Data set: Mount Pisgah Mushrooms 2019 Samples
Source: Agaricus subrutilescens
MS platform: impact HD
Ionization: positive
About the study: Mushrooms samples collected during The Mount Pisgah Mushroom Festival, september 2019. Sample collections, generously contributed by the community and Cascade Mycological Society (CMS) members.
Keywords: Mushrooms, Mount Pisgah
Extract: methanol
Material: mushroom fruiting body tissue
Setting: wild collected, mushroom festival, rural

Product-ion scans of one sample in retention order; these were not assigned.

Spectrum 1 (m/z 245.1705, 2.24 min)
86.0654 / 100; 136.0364 / 27; 130.0399 / 13; 84.9969 / 12; 226.1203 / 12; 91.0237 / 10; 70.0330 / 10; 69.0368 / 8; 200.0516 / 8; 129.0773 / 7; 154.0475 / 7; 118.0375 / 6; 173.0134 / 6; 87.0697 / 6; 84.0128 / 6; 132.0769 / 6; 228.0532 / 6; 79.0228 / 5; 167.0536 / 5; 121.0389 / 5; 168.1162 / 5; 202.0443 / 5

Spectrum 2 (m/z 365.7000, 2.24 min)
130.0242 / 100; 129.0766 / 60; 147.0532 / 55; 86.0650 / 47; 84.0494 / 41; 261.0160 / 29; 84.0131 / 29; 257.1236 / 26; 214.1751 / 22; 197.1454 / 21; 245.1238 / 20; 120.0546 / 19; 290.1133 / 18; 258.1321 / 18; 215.0883 / 18; 116.0431 / 17; 244.1167 / 16; 320.1469 / 16; 201.0744 / 15; 297.1446 / 15; 143.0947 / 15; 216.0964 / 14

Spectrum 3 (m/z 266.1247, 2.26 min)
84.9974 / 100; 105.0053 / 26; 207.0472 / 12; 120.0543 / 8; 144.0782 / 8; 266.1251 / 7; 121.0572 / 5; 86.0010 / 5; 123.0171 / 4

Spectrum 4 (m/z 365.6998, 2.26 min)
130.0244 / 100; 147.0531 / 40; 129.0760 / 33; 84.0493 / 29; 197.1453 / 24; 261.0181 / 22; 84.0127 / 19; 86.0651 / 18; 141.0780 / 13; 102.0257 / 12; 257.1235 / 11; 217.1082 / 11; 299.1962 / 10; 101.0435 / 10; 143.0938 / 10; 120.0521 / 10; 364.1844 / 9; 343.1532 / 9; 297.1428 / 9; 290.1105 / 9; 110.0420 / 9; 245.1208 / 9

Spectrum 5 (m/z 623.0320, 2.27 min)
623.0306 / 100; 540.0037 / 75; 477.9847 / 29; 558.0130 / 22; 475.9915 / 15; 455.9832 / 14; 393.9623 / 14; 541.0081 / 11; 415.9649 / 10; 413.9702 / 10; 331.9423 / 7; 351.9526 / 6; 457.9801 / 5; 289.9325 / 5; 353.9427 / 4

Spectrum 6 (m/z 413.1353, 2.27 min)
136.0373 / 100; 162.0185 / 79; 281.0862 / 33; 313.0663 / 8; 163.0224 / 7; 137.0382 / 7; 116.0442 / 5; 169.1136 / 5

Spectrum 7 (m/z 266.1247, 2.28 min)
84.9972 / 100; 105.0049 / 28; 144.0782 / 10; 207.0467 / 10; 120.0539 / 8; 121.0572 / 7; 266.1231 / 6; 86.0007 / 5; 123.0175 / 4

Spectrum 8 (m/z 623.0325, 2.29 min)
623.0311 / 100; 540.0031 / 70; 477.9858 / 26; 558.0146 / 23; 393.9644 / 16; 455.9807 / 13; 475.9906 / 13; 413.9682 / 9; 415.9659 / 9; 331.9431 / 9; 541.0073 / 8; 351.9516 / 5; 457.9809 / 5; 290.9132 / 4; 289.9303 / 4

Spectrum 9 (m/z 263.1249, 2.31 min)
120.0543 / 100; 116.0436 / 26; 84.9975 / 17; 103.0257 / 13; 121.0579 / 9; 70.0321 / 5; 158.0384 / 5; 157.0538 / 5; 175.0655 / 5; 105.0057 / 4

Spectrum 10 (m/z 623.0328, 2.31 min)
623.0328 / 100; 540.0042 / 69; 477.9840 / 30; 558.0154 / 27; 393.9628 / 16; 475.9899 / 16; 455.9833 / 14; 415.9642 / 10; 413.9710 / 9; 541.0086 / 8; 351.9511 / 7; 331.9444 / 6; 289.9324 / 4; 457.9791 / 4; 559.0181 / 3

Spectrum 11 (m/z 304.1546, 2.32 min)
159.0688 / 100; 176.0864 / 61; 132.0562 / 39; 144.0575 / 36; 188.0515 / 26; 170.0388 / 20; 130.0392 / 13; 86.0654 / 11; 120.0539 / 11; 146.0365 / 10; 160.0717 / 10; 110.0430 / 8; 142.0388 / 8; 177.0905 / 6; 288.1436 / 6; 287.1292 / 5; 133.0610 / 5; 116.0428 / 5; 129.0759 / 5; 143.0450 / 5; 202.1060 / 4; 91.0237 / 4

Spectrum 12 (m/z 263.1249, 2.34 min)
120.0542 / 100; 116.0435 / 22; 103.0260 / 13; 121.0573 / 9; 70.0313 / 7; 158.0380 / 5; 157.0525 / 5; 130.0399 / 4

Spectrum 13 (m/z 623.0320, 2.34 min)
623.0311 / 100; 540.0037 / 75; 477.9855 / 26; 558.0143 / 24; 393.9613 / 16; 455.9822 / 14; 475.9902 / 13; 413.9712 / 9; 415.9673 / 9; 331.9427 / 9; 541.0051 / 8; 351.9503 / 5; 457.9792 / 5; 290.9151 / 5; 395.9615 / 4; 289.9289 / 4

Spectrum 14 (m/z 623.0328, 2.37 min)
623.0322 / 100; 540.0039 / 82; 477.9871 / 27; 558.0176 / 26; 475.9892 / 20; 455.9836 / 19; 393.9634 / 16; 541.0065 / 10; 413.9695 / 10; 415.9688 / 10; 331.9446 / 7; 351.9494 / 5; 457.9795 / 4; 353.9445 / 4; 269.9227 / 4; 289.9306 / 4; 333.9421 / 4

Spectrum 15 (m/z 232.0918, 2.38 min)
144.0202 / 100; 185.0504 / 31; 123.0546 / 7; 116.0229 / 7; 187.0648 / 6; 91.0230 / 6; 86.0661 / 6; 158.0739 / 6; 110.0428 / 6; 84.0501 / 5; 146.0369 / 5; 186.0554 / 5; 168.0597 / 5; 95.0555 / 5; 187.1035 / 5; 151.0513 / 4; 107.0603 / 4; 145.0228 / 4; 97.0354 / 4; 171.0315 / 4; 143.0468 / 4; 130.0415 / 4

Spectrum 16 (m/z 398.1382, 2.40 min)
124.0130 / 100; 125.0340 / 31; 143.0463 / 15; 115.0477 / 12; 116.0436 / 9; 110.0444 / 8; 97.0357 / 8; 215.1212 / 7; 120.0535 / 6; 86.0645 / 6; 96.9995 / 6; 197.1088 / 4; 136.0510 / 4; 129.0766 / 4

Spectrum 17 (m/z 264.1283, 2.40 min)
120.0543 / 100; 116.0438 / 24; 103.0256 / 13; 121.0577 / 10; 70.0318 / 7

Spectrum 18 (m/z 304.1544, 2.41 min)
159.0692 / 100; 132.0556 / 41; 144.0566 / 37; 288.1465 / 27; 188.0511 / 23; 170.0379 / 20; 130.0390 / 17; 146.0365 / 16; 160.0717 / 14; 84.0499 / 9; 287.1265 / 9; 142.0406 / 8; 129.0784 / 7; 110.0423 / 7; 157.1119 / 6; 72.0476 / 6; 86.0662 / 6; 120.0545 / 6; 143.0942 / 5; 289.1504 / 5; 260.1506 / 5; 200.1002 / 5

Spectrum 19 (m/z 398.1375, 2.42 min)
124.0132 / 100; 125.0332 / 29; 115.0475 / 14; 143.0462 / 14; 110.0431 / 10; 97.0361 / 9; 86.0657 / 9; 129.0771 / 5; 215.1209 / 5; 120.0547 / 5; 70.0315 / 4; 352.1838 / 4; 96.9994 / 4; 116.0422 / 4; 171.0937 / 4

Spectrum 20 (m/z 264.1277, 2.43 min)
120.0542 / 100; 116.0433 / 24; 103.0256 / 14; 121.0575 / 10; 70.0315 / 7

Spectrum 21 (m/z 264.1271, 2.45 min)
120.0542 / 100; 116.0438 / 24; 103.0258 / 12; 121.0573 / 11; 70.0318 / 6

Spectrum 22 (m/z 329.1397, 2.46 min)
136.0511 / 100; 120.0537 / 15; 86.0653 / 15; 91.0239 / 14; 119.0228 / 11; 70.0319 / 11; 129.0764 / 11; 110.0424 / 8; 182.1079 / 8; 137.0542 / 8; 72.0481 / 7; 116.0454 / 6; 84.0491 / 5; 327.1671 / 5; 84.0133 / 5; 183.0949 / 5; 229.1370 / 4; 130.0412 / 4; 215.1208 / 4; 327.1326 / 4; 210.1060 / 4

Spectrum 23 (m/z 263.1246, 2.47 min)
120.0542 / 100; 116.0434 / 25; 103.0254 / 14; 121.0576 / 9; 70.0315 / 7; 173.0850 / 6

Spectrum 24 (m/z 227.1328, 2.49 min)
139.0986 / 100; 138.0784 / 13; 95.0304 / 13; 123.0647 / 11; 140.1008 / 9; 109.0490 / 8; 225.1455 / 8; 91.0240 / 7; 180.0542 / 6; 105.0405 / 6

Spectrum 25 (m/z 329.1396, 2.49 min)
136.0513 / 100; 104.0783 / 21; 182.1088 / 17; 119.0227 / 17; 70.0319 / 14; 129.0768 / 14; 91.0243 / 12; 120.0540 / 9; 137.0548 / 9; 229.1373 / 9; 86.0659 / 8; 327.1684 / 7; 110.0419 / 7; 168.0918 / 6; 114.0395 / 6; 164.0711 / 6; 215.1218 / 6; 210.1056 / 5; 84.0483 / 5; 327.1290 / 5; 169.1100 / 4

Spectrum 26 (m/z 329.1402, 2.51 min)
136.0508 / 100; 119.0227 / 18; 120.0550 / 15; 182.1083 / 13; 91.0242 / 12; 104.0785 / 10; 137.0535 / 8; 86.0663 / 6; 110.0434 / 5; 168.0909 / 5; 129.0770 / 4; 70.0324 / 4; 327.1671 / 4; 327.1293 / 4

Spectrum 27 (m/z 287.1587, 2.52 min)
174.0663 / 100; 110.0435 / 73; 182.0982 / 59; 287.1590 / 54; 91.0242 / 53; 116.0435 / 53; 153.1139 / 52; 144.0555 / 52; 181.1134 / 47; 239.1121 / 44; 129.0771 / 34; 158.0683 / 34; 86.0653 / 32; 228.1058 / 31; 227.1219 / 30; 130.0712 / 30; 160.0540 / 28; 70.0316 / 26; 84.0490 / 25; 170.0396 / 25; 120.0558 / 24; 128.0566 / 24

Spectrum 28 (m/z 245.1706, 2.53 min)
86.0652 / 100; 185.0875 / 94; 186.0918 / 12; 227.0996 / 11; 91.0234 / 11; 109.9963 / 7; 132.0769 / 7; 105.0420 / 6; 84.9970 / 5; 199.1037 / 5; 129.0762 / 4; 87.0686 / 4; 166.0642 / 4; 84.0502 / 4

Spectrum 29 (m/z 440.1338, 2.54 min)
337.0658 / 100; 213.0479 / 48; 396.1414 / 37; 212.0400 / 26; 338.0684 / 22; 397.1446 / 8; 124.9919 / 8; 214.0516 / 7; 243.0071 / 7; 304.0850 / 6; 339.0639 / 5; 86.0657 / 5

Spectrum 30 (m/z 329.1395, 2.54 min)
136.0510 / 100; 119.0223 / 18; 91.0240 / 13; 120.0544 / 11; 137.0544 / 8

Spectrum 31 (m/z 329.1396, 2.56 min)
136.0510 / 100; 119.0227 / 19; 182.1088 / 13; 91.0238 / 12; 243.0425 / 12; 86.0657 / 11; 104.0790 / 11; 120.0539 / 9; 137.0543 / 9; 169.1126 / 6; 210.0629 / 5; 110.0435 / 5; 185.1447 / 5; 70.0324 / 5; 327.1674 / 5; 146.0364 / 4

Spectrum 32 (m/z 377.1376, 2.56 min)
243.0722 / 100; 377.1371 / 34; 172.0653 / 15; 244.0754 / 14; 216.0593 / 10; 359.1271 / 7; 198.0463 / 7; 120.0546 / 5; 200.0615 / 4

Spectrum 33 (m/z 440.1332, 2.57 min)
337.0650 / 100; 213.0481 / 75; 212.0399 / 42; 396.1396 / 33; 338.0689 / 21; 124.9911 / 18; 120.0541 / 18; 243.0074 / 14; 86.0665 / 12; 214.0506 / 12; 129.0768 / 10; 397.1444 / 9; 357.1713 / 9; 339.0625 / 8; 116.0445 / 8; 212.1161 / 8; 110.0436 / 7; 84.0492 / 7; 304.0835 / 7; 301.1090 / 7; 383.1551 / 6; 136.0513 / 6

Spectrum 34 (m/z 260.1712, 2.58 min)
84.9974 / 100; 201.0934 / 14; 260.1712 / 11; 144.0778 / 7

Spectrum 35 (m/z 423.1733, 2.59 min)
149.0512 / 100; 293.1037 / 48; 405.1612 / 32; 180.0443 / 27; 261.1125 / 15; 126.0293 / 15; 132.0233 / 15; 131.0397 / 10; 102.0079 / 10; 152.0334 / 10; 198.0564 / 9; 136.0495 / 9; 184.0757 / 9; 103.0106 / 8; 127.0133 / 8; 294.1078 / 8; 175.0330 / 7; 231.0990 / 7; 120.0217 / 7; 406.1684 / 7; 110.0435 / 6; 150.0538 / 6

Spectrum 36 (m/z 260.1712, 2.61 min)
84.9973 / 100; 201.0935 / 14; 260.1718 / 12; 144.0779 / 10; 86.0009 / 4

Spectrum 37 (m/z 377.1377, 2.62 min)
243.0722 / 100; 377.1384 / 27; 172.0659 / 15; 244.0754 / 10; 216.0591 / 7; 198.0469 / 6; 200.0636 / 6; 359.1253 / 4

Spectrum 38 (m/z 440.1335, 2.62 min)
337.0655 / 100; 213.0489 / 49; 396.1419 / 34; 338.0680 / 24; 212.0403 / 21; 357.1711 / 12; 230.1229 / 12; 397.1461 / 9; 164.0849 / 9; 124.9912 / 8; 214.0514 / 7; 243.0056 / 7; 120.0537 / 7; 212.1107 / 6; 129.0764 / 6; 86.0662 / 6; 405.1939 / 5; 339.0661 / 4

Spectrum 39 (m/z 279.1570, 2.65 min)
120.0541 / 100; 86.0652 / 52; 166.0642 / 13; 277.1503 / 11; 84.0133 / 9; 161.0367 / 7; 173.0729 / 7; 172.0529 / 6; 121.0568 / 6; 103.0261 / 5; 201.0676 / 5; 107.0204 / 5; 105.0409 / 4; 131.0236 / 4; 234.1332 / 4; 136.0558 / 4; 69.0359 / 4; 155.0600 / 4; 84.0485 / 4; 102.0279 / 4

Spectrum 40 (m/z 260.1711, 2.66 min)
84.9974 / 100; 201.0936 / 13; 260.1708 / 11; 144.0779 / 8

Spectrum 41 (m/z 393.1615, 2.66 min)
130.0244 / 100; 217.0645 / 27; 84.0131 / 24; 154.0270 / 16; 137.9973 / 15; 200.0365 / 9; 120.9688 / 9; 171.0550 / 6; 88.0088 / 6; 159.0613 / 6; 131.0276 / 6; 267.0501 / 5; 199.0525 / 5

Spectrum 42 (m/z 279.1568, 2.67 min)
86.0659 / 100; 120.0540 / 87; 166.0647 / 20; 69.0362 / 9; 121.0586 / 7; 103.0250 / 7; 84.0135 / 5; 149.0369 / 5; 173.0705 / 5; 131.0245 / 5; 161.0368 / 5; 84.0494 / 5; 87.0697 / 5

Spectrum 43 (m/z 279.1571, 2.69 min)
120.0541 / 100; 86.0657 / 39; 166.0648 / 11; 84.0135 / 11; 103.0247 / 9; 161.0367 / 8; 234.1323 / 6; 121.0586 / 6; 277.1793 / 6; 200.0520 / 5; 259.1667 / 4; 69.0364 / 4; 173.0720 / 4; 186.0734 / 4; 129.0756 / 4

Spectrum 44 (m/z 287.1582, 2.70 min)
108.0164 / 100; 155.9884 / 86; 92.0194 / 69; 225.9519 / 24; 229.0447 / 21; 117.0303 / 10; 129.9911 / 10; 156.9922 / 9; 109.0204 / 7; 93.0213 / 7; 267.9644 / 7; 143.0486 / 6; 112.0597 / 5; 211.0323 / 5; 110.0342 / 5; 130.0399 / 5; 158.0614 / 5; 154.0996 / 5; 131.9878 / 5; 145.0273 / 4

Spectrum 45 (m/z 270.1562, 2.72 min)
84.9973 / 100; 111.0527 / 54; 184.1126 / 42; 128.0808 / 37; 109.0368 / 34; 72.0477 / 34; 123.0652 / 29; 211.0785 / 24; 127.0500 / 17; 146.0933 / 16; 83.0537 / 15; 270.1567 / 13; 110.0426 / 10; 135.0679 / 10; 81.0375 / 9; 268.1219 / 8; 86.0006 / 8; 120.0539 / 7; 103.0255 / 6; 144.0772 / 6; 225.9512 / 5; 143.0495 / 5

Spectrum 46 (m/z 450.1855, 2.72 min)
145.0368 / 100; 177.0120 / 75; 130.0244 / 71; 199.0524 / 45; 99.0262 / 32; 195.0241 / 22; 177.9962 / 22; 153.0433 / 22; 181.0405 / 17; 256.0774 / 11; 288.0532 / 11; 127.0242 / 10; 306.0630 / 9; 274.0897 / 9; 131.0235 / 7; 146.0402 / 7; 84.0128 / 7; 159.9843 / 7; 175.0575 / 7; 231.0278 / 6; 211.0530 / 6; 209.1087 / 5

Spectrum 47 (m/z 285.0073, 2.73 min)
108.0162 / 100; 155.9887 / 84; 92.0194 / 83; 225.9516 / 29; 223.9527 / 22; 117.0303 / 20; 143.0486 / 18; 129.9908 / 10; 110.0323 / 7; 120.0536 / 7; 267.9652 / 6; 109.0190 / 6; 158.0610 / 6; 265.9655 / 6; 145.0276 / 6; 93.0218 / 5; 156.9914 / 5; 169.0301 / 4; 121.0568 / 4

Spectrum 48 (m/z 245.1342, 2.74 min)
209.1104 / 100; 140.0830 / 82; 95.0558 / 61; 166.1010 / 38; 184.1131 / 36; 123.0541 / 36; 158.0950 / 30; 138.1034 / 16; 227.1222 / 16; 112.0843 / 14; 210.1132 / 13; 138.0666 / 12; 122.0702 / 11; 149.0720 / 11; 166.0652 / 10; 93.0401 / 10; 121.0749 / 9; 141.0855 / 9; 148.0884 / 8; 79.0218 / 8; 97.0717 / 8; 81.0382 / 7

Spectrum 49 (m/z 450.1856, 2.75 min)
145.0369 / 100; 130.0246 / 88; 177.0121 / 84; 199.0526 / 48; 99.0264 / 39; 195.0243 / 25; 153.0431 / 24; 177.9963 / 22; 181.0408 / 17; 288.0523 / 14; 131.0217 / 12; 256.0783 / 11; 127.0241 / 11; 306.0637 / 9; 231.0277 / 9; 274.0903 / 8; 146.0397 / 8; 159.9843 / 8; 175.0584 / 8; 159.0621 / 7; 84.0132 / 7; 91.9860 / 7

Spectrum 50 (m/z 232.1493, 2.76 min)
156.1157 / 100; 155.0477 / 33; 173.0601 / 23; 111.0160 / 18; 127.0856 / 14; 112.0848 / 11; 217.0893 / 11; 157.1188 / 9; 83.0181 / 8; 184.1490 / 8; 99.0518 / 5; 113.0327 / 5; 101.0306 / 4

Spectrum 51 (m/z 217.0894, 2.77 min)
155.0478 / 100; 111.0164 / 65; 173.0593 / 40; 83.0177 / 38; 113.0318 / 21; 101.0309 / 19; 127.0498 / 17; 91.0240 / 11; 99.0160 / 8; 217.0902 / 8; 156.0525 / 7; 119.0597 / 4

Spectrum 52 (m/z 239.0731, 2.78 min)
91.0240 / 100; 162.0699 / 43; 149.0601 / 19; 239.0732 / 18; 106.0366 / 14; 136.0517 / 11; 92.0284 / 8; 148.0536 / 7; 167.0601 / 7; 107.0451 / 5; 105.0427 / 5; 194.0721 / 5; 181.0782 / 5; 118.0397 / 5; 163.0721 / 4; 130.0391 / 4

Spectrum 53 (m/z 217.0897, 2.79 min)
155.0474 / 100; 111.0160 / 69; 83.0179 / 45; 173.0597 / 38; 101.0305 / 22; 127.0498 / 21; 113.0323 / 19; 129.0428 / 11; 157.0783 / 11; 99.0149 / 9; 171.0959 / 8; 133.0391 / 8; 217.0909 / 7; 137.0353 / 6; 198.0967 / 6; 91.0237 / 6; 117.0428 / 6; 156.0498 / 5; 143.0613 / 5; 84.0209 / 5; 105.0421 / 4

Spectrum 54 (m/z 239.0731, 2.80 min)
91.0238 / 100; 162.0692 / 49; 239.0730 / 20; 149.0593 / 18; 106.0365 / 16; 148.0534 / 11; 136.0503 / 10; 107.0456 / 9; 167.0599 / 8; 92.0283 / 7; 118.0148 / 6; 121.0498 / 5; 181.0763 / 5

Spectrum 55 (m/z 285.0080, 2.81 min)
108.0163 / 100; 155.9886 / 95; 92.0194 / 72; 129.9916 / 12; 156.9917 / 6; 110.0323 / 6; 109.0197 / 5; 197.0882 / 4

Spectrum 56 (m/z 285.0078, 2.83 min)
108.0163 / 100; 155.9886 / 87; 92.0193 / 73; 129.9910 / 10; 110.0322 / 7; 156.9918 / 7; 109.0197 / 6

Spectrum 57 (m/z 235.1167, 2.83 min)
155.0474 / 100; 173.0599 / 67; 111.0163 / 59; 217.0895 / 22; 83.0178 / 19; 101.0308 / 14; 127.0491 / 10; 156.0512 / 9; 174.0629 / 8; 113.0321 / 6; 112.0196 / 5

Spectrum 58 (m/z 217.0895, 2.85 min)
155.0478 / 100; 111.0164 / 73; 83.0173 / 49; 173.0599 / 34; 113.0321 / 24; 101.0303 / 18; 127.0499 / 15; 99.0149 / 10; 158.1321 / 8; 156.0493 / 6; 91.0257 / 5; 217.0901 / 5; 129.0281 / 4; 117.0442 / 4; 115.0258 / 4

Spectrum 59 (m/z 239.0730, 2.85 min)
223.0933 / 100; 195.0611 / 15; 224.0961 / 14; 239.0710 / 11; 168.0483 / 7; 105.0410 / 6; 120.0555 / 6; 222.0874 / 5; 91.0233 / 4

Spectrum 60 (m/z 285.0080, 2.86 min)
108.0166 / 100; 92.0197 / 88; 155.9882 / 74; 222.0743 / 61; 204.0617 / 31; 205.0484 / 31; 223.0769 / 18; 129.9909 / 12; 137.0821 / 12; 167.0633 / 12; 110.0352 / 12; 195.0630 / 11; 203.1348 / 10; 93.0217 / 8; 179.0647 / 8; 196.0662 / 8; 109.0198 / 8; 125.0340 / 8; 132.0594 / 7; 145.0777 / 7; 80.0174 / 7; 107.0576 / 7

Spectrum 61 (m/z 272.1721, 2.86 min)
84.9973 / 100; 111.0529 / 54; 129.0654 / 27; 213.0946 / 23; 272.1726 / 10; 144.0786 / 7; 228.0600 / 6

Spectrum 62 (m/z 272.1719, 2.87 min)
84.9970 / 100; 111.0526 / 42; 129.0652 / 22; 213.0942 / 18; 272.1705 / 7; 144.0779 / 7; 105.0415 / 7; 125.0360 / 5; 93.0403 / 4; 112.0570 / 4

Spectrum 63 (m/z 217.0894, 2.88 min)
111.0163 / 100; 155.0484 / 94; 173.0602 / 49; 83.0176 / 46; 159.0564 / 36; 95.0569 / 27; 137.0732 / 19; 127.0503 / 17; 103.0254 / 14; 217.0915 / 14; 91.0224 / 13; 93.0378 / 13; 101.0307 / 12; 146.0391 / 12; 160.0636 / 12; 113.0320 / 11; 123.0542 / 11; 153.0687 / 11; 156.0528 / 11; 168.0080 / 11; 158.0558 / 10; 115.0266 / 9
